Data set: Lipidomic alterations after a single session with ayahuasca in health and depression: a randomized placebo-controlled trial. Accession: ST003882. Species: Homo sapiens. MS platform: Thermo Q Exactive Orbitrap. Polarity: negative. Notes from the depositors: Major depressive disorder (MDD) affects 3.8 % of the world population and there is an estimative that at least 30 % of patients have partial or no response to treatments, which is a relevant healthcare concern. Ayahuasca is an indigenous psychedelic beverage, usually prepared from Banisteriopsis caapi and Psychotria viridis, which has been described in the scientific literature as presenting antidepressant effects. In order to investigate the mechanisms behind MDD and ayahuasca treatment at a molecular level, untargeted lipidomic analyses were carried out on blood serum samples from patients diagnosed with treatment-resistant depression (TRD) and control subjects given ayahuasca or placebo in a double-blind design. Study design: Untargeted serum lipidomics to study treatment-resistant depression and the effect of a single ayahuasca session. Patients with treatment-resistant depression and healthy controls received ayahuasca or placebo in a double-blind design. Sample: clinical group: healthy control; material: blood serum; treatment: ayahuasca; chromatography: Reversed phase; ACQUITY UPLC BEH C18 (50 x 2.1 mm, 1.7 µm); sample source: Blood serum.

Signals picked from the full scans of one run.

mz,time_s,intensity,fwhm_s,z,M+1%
216.9198,377,1.2e5,4,-,-
157.0505,377,1.1e5,114,-,-
423.3842,377,1.0e5,84,-,-
233.9786,377,9.4e4,40,-,-
183.0047,377,8.3e4,25,-,-
254.9066,378,8.2e4,17,-,-
597.2177,379,1.3e5,25,-,-
142.9097,379,1.1e5,111,-,-
259.1188,379,9.7e4,28,-,-
361.1865,380,9.1e4,21,-,-
568.2256,380,8.9e4,5,-,-
213.1135,380,8.0e4,4,-,-
216.9888,380,1.6e5,45,-,-
256.9194,380,1.4e5,73,-,-
285.2072,380,9.6e4,12,-,-
357.1918,380,8.7e4,38,-,-
237.9505,381,1.1e5,71,-,-
229.1443,382,8.8e4,17,-,-
118.0411,382,8.3e4,17,-,-
403.3064,383,3.2e5,7,1,30
217.0860,383,1.4e5,10,-,-
817.5790,383,9.2e4,8,-,-
149.0094,383,9.0e4,5,-,-
223.0281,383,8.7e4,25,-,-
146.9598,383,1.5e5,12,-,-
418.9130,383,1.2e5,10,-,-
140.9862,383,9.9e4,17,-,-
185.0277,383,9.4e4,8,-,-
563.2738,384,9.6e4,5,-,-
591.2796,384,8.9e4,20,-,-
597.2561,384,8.3e4,13,-,-
412.9502,385,9.3e4,25,-,-
636.3485,385,9.3e4,8,-,-
246.9942,385,1.1e5,39,-,-
556.3517,386,8.1e4,10,-,-
187.1340,387,1.1e5,29,-,-
171.0200,387,1.1e5,39,-,-
396.1460,387,8.9e4,16,-,-
216.9857,387,8.5e4,11,-,-
197.9630,388,2.3e5,116,-,-
